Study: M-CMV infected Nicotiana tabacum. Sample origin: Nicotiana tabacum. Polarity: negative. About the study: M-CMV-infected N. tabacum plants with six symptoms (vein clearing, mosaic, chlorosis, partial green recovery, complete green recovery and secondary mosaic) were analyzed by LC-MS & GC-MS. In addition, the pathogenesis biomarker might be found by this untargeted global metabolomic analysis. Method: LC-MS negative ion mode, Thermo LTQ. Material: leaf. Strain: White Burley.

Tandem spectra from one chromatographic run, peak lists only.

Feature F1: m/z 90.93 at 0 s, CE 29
**over 25%** 90.74
**up to 5%** 59.90

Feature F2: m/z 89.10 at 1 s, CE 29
**over 25%** 88.74
**up to 5%** 58.97; 70.91

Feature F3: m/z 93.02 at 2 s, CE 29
**over 25%** 92.73
**up to 5%** 73.91

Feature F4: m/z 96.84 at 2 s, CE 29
**over 25%** 96.68
**up to 5%** 52.74; 78.93

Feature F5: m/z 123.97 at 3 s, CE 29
**over 25%** 61.71; 79.52; 123.80
**5 to 25%** 105.02
**up to 5%** 59.77; 103.91; 105.86

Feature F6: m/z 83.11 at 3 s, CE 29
**over 25%** 82.69

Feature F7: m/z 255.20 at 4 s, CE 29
**over 25%** 237.05; 255.34
**5 to 25%** 210.87; 235.84; 238.23; 244.94; 245.91
**up to 5%** 179.19; 189.96; 226.79

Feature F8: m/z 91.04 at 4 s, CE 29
**over 25%** 90.74
**5 to 25%** 90.09

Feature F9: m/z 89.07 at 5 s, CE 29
**over 25%** 88.65

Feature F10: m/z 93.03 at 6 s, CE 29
**over 25%** 92.81
**up to 5%** 73.91

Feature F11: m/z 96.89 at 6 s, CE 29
**over 25%** 96.73
**up to 5%** 52.75

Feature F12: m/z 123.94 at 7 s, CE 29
**over 25%** 61.77; 79.78; 123.92
**5 to 25%** 79.16; 104.88
**up to 5%** 92.85; 95.03; 95.82; 103.78; 105.73

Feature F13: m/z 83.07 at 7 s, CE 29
**over 25%** 82.72

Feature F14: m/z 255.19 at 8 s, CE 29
**over 25%** 236.04; 237.15; 255.10
**5 to 25%** 87.92; 210.69; 211.30; 240.99
**up to 5%** 208.91; 238.35; 245.88

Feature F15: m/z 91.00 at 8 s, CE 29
**over 25%** 90.67
**up to 5%** 89.01

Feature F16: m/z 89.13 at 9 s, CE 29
**over 25%** 88.97
**5 to 25%** 88.30

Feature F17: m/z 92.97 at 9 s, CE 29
**over 25%** 92.78
**up to 5%** 60.91; 72.93

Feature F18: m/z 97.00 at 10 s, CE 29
**over 25%** 96.76
**up to 5%** 52.72

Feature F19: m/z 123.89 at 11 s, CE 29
**over 25%** 61.66; 79.51; 123.90
**5 to 25%** 104.82
**up to 5%** 80.86; 81.61; 93.01; 103.82; 105.91

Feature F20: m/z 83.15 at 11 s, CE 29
**over 25%** 82.69

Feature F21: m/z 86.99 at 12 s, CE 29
**over 25%** 86.69
**5 to 25%** 85.89

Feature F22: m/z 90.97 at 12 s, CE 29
**over 25%** 90.76
**up to 5%** 70.88; 71.95

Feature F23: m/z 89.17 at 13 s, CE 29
**over 25%** 58.95

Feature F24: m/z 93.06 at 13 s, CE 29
**over 25%** 92.73
**up to 5%** 73.95

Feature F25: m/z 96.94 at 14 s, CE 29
**over 25%** 96.86
**up to 5%** 52.75

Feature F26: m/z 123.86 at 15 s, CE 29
**over 25%** 61.70; 79.22; 79.83; 123.97
**5 to 25%** 104.99; 105.74
**up to 5%** 60.71; 96.87; 103.90

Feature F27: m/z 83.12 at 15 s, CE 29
**over 25%** 82.77

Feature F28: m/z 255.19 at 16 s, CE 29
**over 25%** 236.96; 255.27
**5 to 25%** 126.95; 226.86; 239.19
**up to 5%** 210.03; 210.83; 238.25; 240.05; 240.92

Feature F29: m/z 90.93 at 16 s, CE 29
**over 25%** 90.76
**5 to 25%** 89.90

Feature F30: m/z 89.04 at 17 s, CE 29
**over 25%** 88.83
**up to 5%** 58.95; 74.96

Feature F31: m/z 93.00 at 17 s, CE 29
**over 25%** 92.74
**up to 5%** 58.93

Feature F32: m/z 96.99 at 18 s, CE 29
**over 25%** 96.66
**up to 5%** 52.65

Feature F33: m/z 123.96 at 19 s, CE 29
**over 25%** 61.77; 79.82; 123.88
**5 to 25%** 79.12; 104.80
**up to 5%** 58.86; 59.86; 92.00; 92.85; 103.75

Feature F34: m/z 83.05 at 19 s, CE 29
**over 25%** 82.73
**up to 5%** 81.74

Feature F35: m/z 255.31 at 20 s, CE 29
**over 25%** 237.00; 255.15
**5 to 25%** 211.34; 212.06; 212.90; 230.89; 232.81; 238.06
**up to 5%** 98.92; 240.18

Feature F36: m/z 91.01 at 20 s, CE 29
**over 25%** 90.70
**up to 5%** 73.05; 88.90

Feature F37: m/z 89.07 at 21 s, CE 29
**over 25%** 88.75
**5 to 25%** 87.78

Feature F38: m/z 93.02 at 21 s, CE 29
**over 25%** 92.84
**up to 5%** 91.84

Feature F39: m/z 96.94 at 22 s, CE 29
**over 25%** 96.79
**up to 5%** 52.69

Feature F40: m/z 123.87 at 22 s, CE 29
**over 25%** 61.73; 79.83; 123.74
**5 to 25%** 79.06; 104.13; 104.97
**up to 5%** 59.44; 91.74; 92.77; 105.85

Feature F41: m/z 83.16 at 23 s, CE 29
**over 25%** 82.76

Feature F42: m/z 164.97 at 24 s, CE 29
**over 25%** 73.81; 101.81; 120.61; 132.97; 135.93; 136.81; 148.93
**5 to 25%** 74.80; 149.94; 165.08

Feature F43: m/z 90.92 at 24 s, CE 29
**over 25%** 90.82
**up to 5%** 58.94

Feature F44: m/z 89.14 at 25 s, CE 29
**over 25%** 88.74
**up to 5%** 87.68

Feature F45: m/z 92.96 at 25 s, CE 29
**over 25%** 92.70
**up to 5%** 61.89

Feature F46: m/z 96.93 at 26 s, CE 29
**over 25%** 96.76
**5 to 25%** 52.68

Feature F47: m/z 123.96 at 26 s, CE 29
**over 25%** 61.82; 79.73; 123.81
**5 to 25%** 79.07; 104.82
**up to 5%** 59.81; 92.01; 92.70

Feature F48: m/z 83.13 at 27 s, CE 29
**over 25%** 82.71

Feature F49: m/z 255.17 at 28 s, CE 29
**over 25%** 237.07; 254.99
**5 to 25%** 208.15; 211.11; 235.61; 238.06
**up to 5%** 150.94; 210.22; 214.65; 226.22

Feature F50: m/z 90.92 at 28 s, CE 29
**over 25%** 90.77
**up to 5%** 72.05; 88.94

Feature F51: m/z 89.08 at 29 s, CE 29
**over 25%** 88.70
**up to 5%** 87.70

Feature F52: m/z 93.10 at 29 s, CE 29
**over 25%** 92.83
**up to 5%** 58.90; 61.00

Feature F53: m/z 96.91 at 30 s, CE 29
**over 25%** 96.72
**up to 5%** 52.70

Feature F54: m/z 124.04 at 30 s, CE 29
**over 25%** 61.78; 79.62; 123.84
**5 to 25%** 104.87
**up to 5%** 59.62

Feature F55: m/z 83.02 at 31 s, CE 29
**over 25%** 82.74
**up to 5%** 81.72

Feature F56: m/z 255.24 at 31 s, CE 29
**over 25%** 235.98; 236.99; 240.98; 255.39
**5 to 25%** 210.03; 210.94; 212.59; 230.04; 230.80; 238.22

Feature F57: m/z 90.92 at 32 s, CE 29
**over 25%** 90.73
**up to 5%** 59.94; 70.90

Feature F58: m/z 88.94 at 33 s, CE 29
**over 25%** 88.69
**up to 5%** 58.96

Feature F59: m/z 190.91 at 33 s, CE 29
**over 25%** 110.75; 172.83

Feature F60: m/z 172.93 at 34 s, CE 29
**over 25%** 110.90; 128.77
**up to 5%** 84.84
